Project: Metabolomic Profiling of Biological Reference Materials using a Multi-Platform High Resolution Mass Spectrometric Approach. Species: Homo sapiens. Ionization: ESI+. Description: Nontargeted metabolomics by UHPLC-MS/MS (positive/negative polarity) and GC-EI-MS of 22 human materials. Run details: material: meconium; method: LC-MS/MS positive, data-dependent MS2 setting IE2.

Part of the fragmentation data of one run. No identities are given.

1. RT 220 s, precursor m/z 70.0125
strong (>30%): 56.9650
medium (5-30%): 67.5099
weak (<5%): 58.5049 68.0496

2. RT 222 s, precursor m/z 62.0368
strong (>30%): 62.0368
medium (5-30%): 59.5213
weak (<5%): 57.3614 58.9981 59.3104

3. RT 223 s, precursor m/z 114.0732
strong (>30%): 72.9370 90.9476
medium (5-30%): 91.0572 108.9581
weak (<5%): 72.0807 73.0467 86.0600

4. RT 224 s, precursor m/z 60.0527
strong (>30%): 60.0446 60.0527 60.0810

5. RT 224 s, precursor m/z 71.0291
strong (>30%): 59.5213 68.5264 71.0291
medium (5-30%): 50.5161 53.0025 54.0341 55.9348 56.9650 58.9981 60.0219 69.0268
weak (<5%): 52.1555 53.0390 57.7240

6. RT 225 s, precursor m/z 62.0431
strong (>30%): 62.0432
medium (5-30%): 59.5213
weak (<5%): 50.0969 53.1896 53.4090 60.1642

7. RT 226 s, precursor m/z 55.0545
strong (>30%): 53.0389 55.0545
medium (5-30%): 53.0025
weak (<5%): 51.0232

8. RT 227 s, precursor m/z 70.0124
strong (>30%): 56.9650
medium (5-30%): 67.5099
weak (<5%): 58.5046

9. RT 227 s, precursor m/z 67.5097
strong (>30%): 56.9650
medium (5-30%): 58.3122 65.0387 67.5102

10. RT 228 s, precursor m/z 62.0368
strong (>30%): 62.0368
medium (5-30%): 59.5212
weak (<5%): 53.7654

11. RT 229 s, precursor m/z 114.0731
strong (>30%): 72.9371 90.9476
medium (5-30%): 73.0468 91.0573 108.9582
weak (<5%): 68.0495 72.0808

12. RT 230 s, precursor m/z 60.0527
strong (>30%): 60.0446 60.0527 60.0810
weak (<5%): 59.9612

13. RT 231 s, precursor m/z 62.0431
strong (>30%): 62.0432
medium (5-30%): 59.5213
weak (<5%): 56.7506

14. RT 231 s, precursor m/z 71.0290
strong (>30%): 59.5213 68.5264 71.0291
medium (5-30%): 53.0025 53.0388 54.0341 55.9348 58.9979 60.0216 61.1519 69.0268
weak (<5%): 50.4697 50.5157 64.7024

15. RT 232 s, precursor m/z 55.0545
strong (>30%): 53.0389 55.0545
medium (5-30%): 53.0025
weak (<5%): 51.0232

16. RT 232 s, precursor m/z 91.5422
strong (>30%): 72.9371 73.0467
medium (5-30%): 55.9347 61.0105 62.9898 65.0387 73.9377 74.0465 79.0208 80.0341 81.0002
weak (<5%): 51.0671

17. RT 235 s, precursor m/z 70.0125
strong (>30%): 56.9650
medium (5-30%): 67.5099
weak (<5%): 58.5049 61.8711

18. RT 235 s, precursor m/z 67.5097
strong (>30%): 56.9650
medium (5-30%): 58.9148 65.0387 67.5100

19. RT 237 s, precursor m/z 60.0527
strong (>30%): 60.0527
weak (<5%): 54.0058

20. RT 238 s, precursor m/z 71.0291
strong (>30%): 59.5213 68.5265 71.0291
medium (5-30%): 53.0025 54.0341 55.9346 56.9650 58.9980 60.0215 69.0270
weak (<5%): 54.1108 64.3949

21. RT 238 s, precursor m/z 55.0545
strong (>30%): 53.0389 55.0545
medium (5-30%): 53.0025
weak (<5%): 51.0233

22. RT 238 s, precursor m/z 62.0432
strong (>30%): 62.0432
weak (<5%): 59.5213

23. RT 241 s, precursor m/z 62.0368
strong (>30%): 62.0368
medium (5-30%): 59.5213

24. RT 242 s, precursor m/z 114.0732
strong (>30%): 72.9371 90.9476
medium (5-30%): 91.0572 108.9581
weak (<5%): 72.0808 73.0468

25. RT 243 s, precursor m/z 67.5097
strong (>30%): 56.9650
medium (5-30%): 53.0152 64.2062 65.0387 65.5488 67.5099

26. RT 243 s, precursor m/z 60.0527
strong (>30%): 60.0527
weak (<5%): 54.0058

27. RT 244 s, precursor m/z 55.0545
strong (>30%): 53.0389 55.0545
medium (5-30%): 53.0025
weak (<5%): 51.0232

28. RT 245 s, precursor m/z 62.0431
strong (>30%): 62.0432
weak (<5%): 55.3255 59.5213

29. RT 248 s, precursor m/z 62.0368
strong (>30%): 62.0369
medium (5-30%): 59.5213
weak (<5%): 55.4332 57.6442

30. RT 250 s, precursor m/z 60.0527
strong (>30%): 60.0527
weak (<5%): 58.0371

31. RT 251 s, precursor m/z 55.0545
strong (>30%): 53.0389 55.0545
medium (5-30%): 53.0025
weak (<5%): 51.0232

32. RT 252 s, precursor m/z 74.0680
strong (>30%): 56.0578 74.0680
medium (5-30%): 57.0337
weak (<5%): 54.0422 55.9346 62.0101

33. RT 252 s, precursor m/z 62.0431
strong (>30%): 62.0432
weak (<5%): 55.4918 59.5213

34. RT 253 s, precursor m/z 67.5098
strong (>30%): 56.9650
medium (5-30%): 57.7156 59.8002 65.0387 67.5099
weak (<5%): 50.5258

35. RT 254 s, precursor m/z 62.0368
strong (>30%): 62.0369
medium (5-30%): 59.5213
weak (<5%): 50.8249 53.0610 58.6748 60.3400

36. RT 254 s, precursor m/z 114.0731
strong (>30%): 72.9371 90.9476
medium (5-30%): 73.0467 91.0572 108.9582
weak (<5%): 72.0807 86.0599

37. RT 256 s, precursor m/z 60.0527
strong (>30%): 60.0527
weak (<5%): 54.0059

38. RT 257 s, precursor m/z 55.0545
strong (>30%): 53.0389 55.0545
medium (5-30%): 53.0025
weak (<5%): 51.0233

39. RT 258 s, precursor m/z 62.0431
strong (>30%): 62.0432
medium (5-30%): 59.5214
weak (<5%): 50.6828 54.7725

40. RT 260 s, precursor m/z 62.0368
strong (>30%): 62.0368
weak (<5%): 59.5212

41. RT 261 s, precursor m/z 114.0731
strong (>30%): 72.9370 90.9475
medium (5-30%): 73.0467 91.0572 108.9581
weak (<5%): 72.0808 86.0598

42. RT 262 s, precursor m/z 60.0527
strong (>30%): 60.0446 60.0527 60.0810
weak (<5%): 59.9305 59.9608

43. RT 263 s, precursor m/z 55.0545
strong (>30%): 53.0389 55.0545
medium (5-30%): 53.0025
weak (<5%): 51.0232 53.0137

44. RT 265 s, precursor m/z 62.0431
strong (>30%): 62.0432
weak (<5%): 56.4062 58.4958

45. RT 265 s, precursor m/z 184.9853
strong (>30%): 56.9650 96.9915 132.9577 139.0950 140.9860 158.9962 167.1091 168.0934
medium (5-30%): 52.9157 126.0911 158.0108

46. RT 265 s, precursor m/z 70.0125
strong (>30%): 56.9650
medium (5-30%): 58.5048 67.5098

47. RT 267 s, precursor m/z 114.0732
strong (>30%): 72.9371 90.9476
medium (5-30%): 73.0467 91.0572 108.9582
weak (<5%): 72.0808

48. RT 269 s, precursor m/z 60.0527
strong (>30%): 60.0527
weak (<5%): 54.0058

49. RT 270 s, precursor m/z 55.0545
strong (>30%): 53.0389 55.0545
medium (5-30%): 53.0025
weak (<5%): 51.0232 51.8955

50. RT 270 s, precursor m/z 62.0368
strong (>30%): 62.0368
weak (<5%): 54.3859

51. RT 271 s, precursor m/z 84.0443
strong (>30%): 84.0443
medium (5-30%): 56.0498

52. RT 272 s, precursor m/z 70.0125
strong (>30%): 56.9650
medium (5-30%): 67.5100
weak (<5%): 51.6038 53.0066 58.5046 65.1967

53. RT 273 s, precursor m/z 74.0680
strong (>30%): 56.0578 74.0680
weak (<5%): 54.0421 55.9347 57.0337

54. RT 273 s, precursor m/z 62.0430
strong (>30%): 62.0432
weak (<5%): 50.0828 51.2742 59.5213

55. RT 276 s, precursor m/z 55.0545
strong (>30%): 53.0389 55.0545
medium (5-30%): 53.0025
weak (<5%): 51.0232

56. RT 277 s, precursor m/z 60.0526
strong (>30%): 60.0527
weak (<5%): 54.0057

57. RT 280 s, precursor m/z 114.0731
strong (>30%): 72.9371 90.9476
medium (5-30%): 73.0467 91.0572 108.9581
weak (<5%): 68.0495 70.0287 71.0320 72.0807 97.0113

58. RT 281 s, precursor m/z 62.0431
strong (>30%): 62.0432
weak (<5%): 59.5215

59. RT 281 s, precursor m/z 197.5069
strong (>30%): 121.0395 122.0430
weak (<5%): 180.0653

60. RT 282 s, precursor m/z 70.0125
strong (>30%): 56.9650
medium (5-30%): 67.5099
weak (<5%): 58.5049 68.0495
